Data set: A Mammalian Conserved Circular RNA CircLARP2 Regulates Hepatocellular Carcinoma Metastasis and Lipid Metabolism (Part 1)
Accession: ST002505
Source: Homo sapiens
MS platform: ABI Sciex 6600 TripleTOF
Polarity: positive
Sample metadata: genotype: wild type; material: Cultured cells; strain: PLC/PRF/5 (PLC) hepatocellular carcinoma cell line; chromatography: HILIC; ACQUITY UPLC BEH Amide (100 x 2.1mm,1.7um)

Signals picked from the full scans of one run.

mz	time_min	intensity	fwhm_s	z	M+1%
244.954	5.09	2.7e3	7	-	-
654.958	5.10	3.1e3	8	-	-
932.999	5.10	3.1e3	7	-	-
431.663	5.11	1.0e4	5	-	-
186.420	5.12	1.2e4	23	-	-
431.655	5.12	9.3e3	9	-	-
420.984	5.12	8.3e3	3	-	-
676.899	5.12	7.9e3	7	-	-
666.994	5.12	6.4e3	5	-	-
736.969	5.12	4.9e3	6	-	-
490.960	5.12	4.7e3	6	-	-
1167.375	5.12	3.3e3	8	-	-
104.673	5.12	2.8e3	3	-	-
408.960	5.12	2.7e3	3	-	-
954.013	5.12	2.5e3	7	-	-
795.525	5.13	1.4e4	3	-	-
1123.536	5.13	1.0e4	4	2	71
1042.035	5.13	7.0e3	3	-	-
806.519	5.13	6.7e3	4	-	-
1052.528	5.13	4.5e3	4	-	-
584.994	5.13	4.4e3	6	-	-
971.034	5.13	4.2e3	5	-	-
642.511	5.13	3.3e3	3	-	-
256.976	5.13	3.2e3	4	-	-
852.018	5.14	1.9e4	4	1	39
1076.044	5.14	1.8e4	5	1	50
836.522	5.14	1.7e4	3	2	53
877.533	5.14	1.6e4	5	-	-
934.019	5.14	1.5e4	4	1	30
442.002	5.14	1.5e4	3	-	-
1000.531	5.14	1.5e4	4	-	-
518.011	5.14	1.4e4	11	-	-
754.522	5.14	1.4e4	4	-	-
1082.533	5.14	1.3e4	4	1	34
1016.017	5.14	1.3e4	5	1	31
1041.533	5.14	1.3e4	4	1	22
1158.046	5.14	1.1e4	6	1	37
195.993	5.14	9.9e3	3	-	-
713.522	5.14	9.6e3	3	-	-
1143.685	5.14	9.5e3	3	-	-
960.032	5.14	8.8e3	5	2	64
847.524	5.14	8.8e3	3	2	64
919.026	5.14	8.4e3	4	-	-
1098.029	5.14	8.3e3	4	1	41
970.523	5.14	8.1e3	3	-	-
1001.032	5.14	7.4e3	4	-	-
888.518	5.14	6.2e3	4	2	63
1180.026	5.14	6.0e3	4	-	-
952.697	5.14	5.7e3	5	-	-
359.999	5.14	5.6e3	3	-	-
1083.037	5.14	5.6e3	4	2	83
421.022	5.14	5.4e3	3	-	-
1164.549	5.14	5.4e3	5	-	-
919.531	5.14	4.5e3	3	-	-
1012.025	5.14	4.3e3	6	-	-
925.358	5.14	3.6e3	11	-	-
1085.030	5.14	3.5e3	3	-	-
106.997	5.14	3.4e3	9	-	-
393.060	5.14	3.2e3	3	-	-
1165.537	5.14	2.7e3	8	-	-
847.034	5.14	2.6e3	5	-	-
673.017	5.14	2.5e3	3	-	-
889.510	5.14	2.3e3	3	-	-
353.004	5.15	9.1e3	7	-	-
929.516	5.15	5.9e3	4	1	56
1134.525	5.15	5.2e3	3	-	-
975.357	5.15	4.0e3	3	-	-
1011.035	5.15	2.4e3	11	-	-
1167.353	5.15	2.2e3	5	-	-
513.408	5.17	1.8e4	17	-	-
1171.364	5.17	1.3e4	11	-	-
1172.530	5.17	1.2e4	8	1	27
928.024	5.17	9.8e3	15	-	-
1089.364	5.17	9.0e3	10	3	102
940.992	5.17	7.0e3	21	-	-
931.045	5.17	4.4e3	3	-	-
1176.035	5.17	4.1e3	3	-	-
596.152	5.17	3.8e3	5	-	-
1063.038	5.17	2.7e3	5	-	-
529.021	5.17	2.4e3	8	-	-
254.981	5.17	2.3e3	10	-	-
684.042	5.18	1.4e4	3	1	21
846.022	5.18	1.3e4	14	-	-
192.024	5.18	9.9e3	3	-	-
1131.534	5.18	8.6e3	12	1	33
1050.025	5.18	4.3e3	12	-	-
927.522	5.18	3.8e3	4	-	-
1050.541	5.18	3.0e3	4	-	-
1056.020	5.18	2.4e3	4	-	-
923.137	5.18	2.3e3	8	-	-
269.795	5.18	2.2e3	7	-	-
520.030	5.19	1.8e4	4	-	-
356.027	5.19	1.4e4	3	-	-
952.351	5.19	1.2e4	6	3	91
274.026	5.19	1.1e4	3	-	-
980.355	5.19	7.6e3	10	-	-
1092.028	5.19	5.5e3	15	-	-
898.355	5.19	3.4e3	4	-	-
1091.542	5.19	3.2e3	3	-	-
1145.040	5.19	2.4e3	9	-	-
1061.692	5.20	1.9e4	10	-	-
1116.359	5.20	1.9e4	10	-	-
1198.693	5.20	1.7e4	10	1	16
1034.690	5.20	1.6e4	10	1	12
1116.692	5.20	1.5e4	10	-	-
885.519	5.20	1.2e4	9	-	-
1142.005	5.20	1.2e4	16	-	-
1144.367	5.20	1.1e4	12	-	-
1183.010	5.20	9.2e3	16	-	-
758.647	5.20	6.7e3	15	1	24
1199.369	5.20	6.4e3	8	-	-
933.006	5.20	5.0e3	10	-	-
1003.875	5.20	3.4e3	13	-	-
987.674	5.20	3.0e3	7	-	-
1132.026	5.20	3.0e3	9	2	97
1126.509	5.20	2.3e3	5	-	-
679.510	5.21	1.2e4	13	-	-
967.524	5.21	1.1e4	13	-	-
855.499	5.21	1.1e4	18	-	-
896.500	5.21	1.0e4	16	-	-
937.504	5.21	9.2e3	16	2	59
1060.507	5.21	8.6e3	15	-	-
1142.506	5.21	7.8e3	15	-	-
867.987	5.21	6.7e3	5	-	-
1183.511	5.21	6.4e3	16	-	-
1007.358	5.21	6.4e3	8	3	101
1071.991	5.21	5.4e3	9	-	-
514.408	5.21	3.4e3	9	-	-
349.915	5.21	2.9e3	11	-	-
568.994	5.21	2.6e3	8	-	-
432.658	5.21	2.5e3	12	-	-
1060.002	5.22	1.5e4	16	1	28
1019.505	5.22	9.8e3	6	1	12
898.018	5.22	8.7e3	6	-	-
1097.019	5.22	4.8e3	12	-	-
870.350	5.22	4.7e3	7	-	-
62.383	5.22	3.4e3	4	-	-
870.695	5.22	3.4e3	7	-	-
746.994	5.22	2.8e3	9	-	-
1031.482	5.22	2.7e3	4	-	-
104.672	5.22	2.7e3	17	-	-
601.010	5.22	2.5e3	3	-	-
106.995	5.22	2.3e3	13	-	-
64.813	5.22	2.2e3	8	-	-
979.688	5.23	1.8e4	9	-	-
595.153	5.23	9.6e3	19	-	-
1144.692	5.23	6.9e3	7	-	-
840.394	5.23	6.6e3	12	-	-
1062.693	5.23	4.9e3	9	-	-
691.994	5.23	4.9e3	16	-	-
1151.677	5.23	4.5e3	4	-	-
1195.994	5.23	4.4e3	8	-	-
1124.344	5.23	3.5e3	4	3	137
1179.359	5.23	3.1e3	6	-	-
1042.676	5.23	2.3e3	8	3	107
1152.012	5.23	2.2e3	12	-	-
636.984	5.23	2.2e3	7	-	-
1101.004	5.24	1.3e4	16	2	71
431.660	5.24	1.1e4	11	-	-
1062.361	5.24	9.3e3	12	-	-
844.519	5.24	8.3e3	14	-	-
568.497	5.24	6.5e3	8	-	-
1144.704	5.24	6.2e3	5	-	-
1042.345	5.24	3.9e3	6	-	-
1097.681	5.24	3.0e3	4	-	-
1192.036	5.24	2.9e3	4	-	-
266.118	5.24	2.9e3	3	-	-
786.980	5.24	2.6e3	6	-	-
960.338	5.24	2.5e3	7	3	95
736.073	5.24	2.3e3	5	-	-
1198.362	5.25	1.8e4	10	-	-
1034.356	5.25	1.8e4	12	1	32
977.998	5.25	1.7e4	15	-	-
952.357	5.25	1.6e4	4	1	14
1062.030	5.25	1.6e4	9	-	-
980.031	5.25	1.6e4	8	-	-
456.964	5.25	1.4e4	7	1	15
1117.028	5.25	1.1e4	10	-	-
1171.695	5.25	8.4e3	10	-	-
803.527	5.25	8.2e3	5	-	-
1117.363	5.25	7.3e3	8	-	-
1007.690	5.25	7.1e3	6	-	-
856.001	5.25	4.2e3	16	-	-
1179.021	5.25	4.1e3	11	-	-
148.034	5.25	3.3e3	7	-	-
1019.002	5.26	1.5e4	16	-	-
980.019	5.26	1.3e4	10	-	-
1199.037	5.26	1.1e4	13	-	-
1035.028	5.26	9.5e3	10	-	-
897.682	5.26	9.2e3	9	-	-
638.507	5.26	7.4e3	11	-	-
558.046	5.26	5.0e3	7	1	38
1097.003	5.26	4.5e3	4	-	-
1125.016	5.26	3.9e3	3	-	-
1179.341	5.26	3.4e3	7	-	-
476.040	5.26	3.1e3	4	-	-
929.025	5.26	3.0e3	3	-	-
561.009	5.26	2.3e3	12	-	-
315.003	5.26	2.2e3	12	-	-
1173.036	5.27	1.4e4	14	1	26
312.039	5.27	8.1e3	7	-	-
721.512	5.27	4.0e3	3	-	-
1184.009	5.27	4.0e3	6	-	-
733.001	5.27	3.9e3	6	-	-
233.060	5.27	3.9e3	4	-	-
72.357	5.27	3.3e3	4	-	-
847.024	5.27	2.9e3	11	-	-
72.554	5.27	2.6e3	3	-	-
1179.688	5.27	2.2e3	3	-	-
1091.031	5.27	1.7e4	16	-	-
518.012	5.27	1.4e4	8	-	-
978.505	5.27	9.3e3	17	-	-
640.049	5.27	3.2e3	4	-	-
722.052	5.27	2.8e3	7	-	-
683.024	5.27	2.2e3	5	-	-
638.512	5.28	8.0e3	15	-	-
762.519	5.28	5.3e3	4	-	-
815.006	5.28	4.5e3	9	-	-
825.980	5.28	3.6e3	6	-	-
315.000	5.28	2.9e3	4	-	-
814.495	5.29	1.1e4	13	-	-
1032.986	5.29	5.7e3	13	-	-
527.493	5.29	3.7e3	4	-	-
595.967	5.30	3.1e3	3	-	-
349.911	5.30	3.0e3	6	-	-
584.980	5.30	2.6e3	5	-	-
785.980	5.31	1.1e4	3	-	-
1173.029	5.32	6.0e3	6	-	-
868.985	5.32	3.8e3	9	-	-
232.166	5.32	3.5e3	4	-	-
1197.003	5.32	3.0e3	4	-	-
974.002	5.32	2.6e3	12	-	-
732.494	5.33	1.1e4	18	-	-
353.001	5.33	8.8e3	12	-	-
436.009	5.33	6.3e3	8	-	-
272.007	5.33	4.7e3	10	-	-
1143.012	5.33	4.3e3	11	-	-
1020.005	5.33	3.7e3	14	1	71
736.965	5.33	2.7e3	3	-	-
933.015	5.33	2.3e3	7	-	-
828.995	5.33	2.2e3	8	-	-
773.997	5.34	4.6e3	14	-	-
450.980	5.34	2.7e3	5	-	-
953.995	5.34	2.2e3	16	-	-
226.987	5.35	1.9e4	5	-	-
1101.512	5.35	7.5e3	8	-	-
1102.018	5.35	4.8e3	5	-	-
568.990	5.35	3.9e3	15	-	-
654.062	5.35	2.4e3	16	-	-
272.003	5.36	3.1e3	7	-	-
1184.005	5.36	3.0e3	7	-	-
851.002	5.36	2.9e3	10	-	-
1036.001	5.36	2.7e3	5	-	-
591.017	5.36	2.2e3	9	-	-
298.020	5.37	3.5e3	5	-	-
629.054	5.37	2.7e3	3	-	-
810.011	5.37	2.4e3	8	-	-
181.010	5.37	2.3e3	3	-	-
1070.024	5.37	2.2e3	5	-	-
547.046	5.37	2.2e3	3	-	-
773.496	5.38	1.0e4	13	1	15
691.491	5.38	1.0e4	16	-	-
695.989	5.38	4.9e3	9	-	-
282.978	5.38	4.8e3	11	-	-
595.975	5.38	4.4e3	5	-	-
500.987	5.38	4.3e3	23	-	-
613.984	5.38	4.1e3	11	-	-
494.034	5.38	3.8e3	13	-	-
544.030	5.38	3.6e3	5	-	-
572.063	5.38	3.0e3	19	-	-
736.959	5.38	2.9e3	5	-	-
746.992	5.38	2.8e3	5	-	-
162.048	5.38	2.8e3	13	-	-
974.012	5.38	2.8e3	7	-	-
204.968	5.38	2.5e3	10	-	-
860.986	5.38	2.5e3	11	-	-
718.974	5.38	2.4e3	4	-	-
911.008	5.38	2.4e3	7	-	-
666.985	5.38	2.4e3	9	-	-
1194.987	5.40	1.7e4	16	1	51
785.476	5.40	6.8e3	3	-	-
390.052	5.40	3.7e3	14	-	-
282.975	5.40	3.4e3	7	-	-
1186.999	5.40	2.5e3	5	-	-
263.071	5.40	2.3e3	4	-	-
785.975	5.41	1.5e4	11	1	41
989.983	5.41	9.5e3	7	-	-
867.483	5.41	9.1e3	9	-	-
949.487	5.41	4.9e3	9	-	-
508.989	5.41	4.7e3	10	-	-
677.978	5.41	3.3e3	2	-	-
1064.968	5.41	3.1e3	9	-	-
1104.997	5.41	3.1e3	12	1	59
900.969	5.41	3.0e3	12	-	-
582.992	5.41	2.8e3	11	-	-
695.980	5.41	2.8e3	5	-	-
485.984	5.41	2.7e3	7	-	-
1154.483	5.41	2.6e3	8	-	-
528.986	5.41	2.5e3	9	-	-
254.984	5.41	2.5e3	15	-	-
586.073	5.41	2.4e3	9	-	-
526.985	5.42	1.7e4	16	2	41
907.978	5.42	1.5e4	7	-	-
650.492	5.42	1.1e4	18	-	-
609.488	5.42	8.7e3	18	2	40
1071.983	5.42	7.7e3	7	1	20
324.040	5.42	6.3e3	15	-	-
949.475	5.42	5.0e3	8	-	-
1019.502	5.42	4.7e3	3	-	-
1072.479	5.42	4.4e3	5	-	-
186.423	5.42	4.4e3	7	-	-
1153.986	5.42	4.4e3	7	2	70
1031.487	5.42	4.2e3	8	-	-
539.468	5.42	4.0e3	7	-	-
312.037	5.42	3.9e3	5	-	-
1113.484	5.42	3.2e3	7	-	-
572.954	5.42	3.1e3	9	-	-
664.993	5.42	2.7e3	3	-	-
181.007	5.42	2.6e3	7	-	-
1055.953	5.42	2.5e3	9	-	-
252.107	5.42	2.5e3	11	-	-
254.980	5.42	2.5e3	9	-	-
825.976	5.43	1.5e4	7	1	28
621.973	5.43	1.4e4	10	1	29
826.477	5.43	6.4e3	9	2	68
744.473	5.43	6.1e3	9	-	-
990.488	5.43	4.9e3	9	-	-
657.978	5.43	3.2e3	8	-	-
614.980	5.43	2.8e3	9	-	-
821.982	5.43	2.6e3	7	-	-
1125.464	5.43	2.6e3	7	2	83
418.987	5.43	2.4e3	9	-	-
1084.482	5.43	2.3e3	7	2	69
661.972	5.44	1.7e4	7	1	14
144.984	5.44	1.5e4	11	-	-
122.071	5.44	8.5e3	19	-	-
960.956	5.44	6.6e3	4	-	-
1001.959	5.44	6.4e3	7	1	20
662.473	5.44	5.8e3	7	2	42
785.482	5.44	5.6e3	5	-	-
1124.970	5.44	5.3e3	6	1	40
1042.968	5.44	5.0e3	7	2	75
1083.967	5.44	4.8e3	6	2	77
621.468	5.44	4.6e3	7	-	-
654.962	5.44	3.7e3	13	-	-
801.966	5.44	3.5e3	7	-	-
1165.967	5.44	3.4e3	7	-	-
780.983	5.44	3.3e3	9	-	-
800.954	5.44	3.2e3	9	-	-
698.971	5.44	3.1e3	7	-	-
1128.951	5.44	3.0e3	8	-	-
818.961	5.44	2.8e3	17	-	-
965.974	5.44	2.8e3	3	-	-
610.986	5.44	2.7e3	6	-	-
941.981	5.44	2.4e3	4	1	64
739.977	5.44	2.4e3	8	-	-
956.969	5.44	2.3e3	7	-	-
883.967	5.44	2.3e3	5	-	-
340.069	5.44	2.2e3	7	-	-
743.970	5.45	1.7e4	7	-	-
1136.948	5.45	8.1e3	5	1	23
837.956	5.45	7.9e3	6	-	-
497.967	5.45	7.9e3	8	-	-
919.957	5.45	7.5e3	7	-	-
703.475	5.45	5.5e3	7	-	-
964.952	5.45	3.7e3	8	-	-
575.977	5.45	2.9e3	9	-	-
1013.956	5.45	2.5e3	6	-	-
262.982	5.45	2.4e3	11	-	-
714.956	5.46	9.8e3	6	-	-
796.957	5.46	8.2e3	6	-	-
878.960	5.46	7.8e3	5	1	21
755.955	5.46	7.4e3	7	-	-
472.994	5.46	6.4e3	12	-	-
226.044	5.46	5.6e3	13	-	-
144.047	5.46	5.3e3	12	-	-
390.996	5.46	5.2e3	9	-	-
344.985	5.46	4.2e3	11	-	-
882.945	5.46	3.8e3	5	-	-
1002.459	5.46	3.6e3	5	-	-
490.955	5.46	3.1e3	9	-	-
674.450	5.46	3.0e3	5	-	-
833.961	5.46	2.9e3	6	-	-
879.461	5.46	2.9e3	6	2	56
244.954	5.46	2.8e3	15	-	-
874.961	5.46	2.8e3	7	-	-
1177.951	5.46	2.8e3	4	1	44
1095.952	5.46	2.7e3	5	-	-
920.454	5.46	2.7e3	5	-	-
329.008	5.46	2.6e3	5	-	-
587.959	5.46	2.5e3	7	-	-
890.937	5.47	1.3e4	5	1	28
972.940	5.47	9.4e3	7	1	33
591.949	5.47	8.8e3	5	-	-
366.973	5.47	7.9e3	13	-	-
1054.943	5.47	7.8e3	7	1	26
509.947	5.47	6.3e3	7	-	-
580.468	5.47	5.6e3	4	-	-
554.941	5.47	5.1e3	5	-	-
750.888	5.47	3.7e3	5	-	-
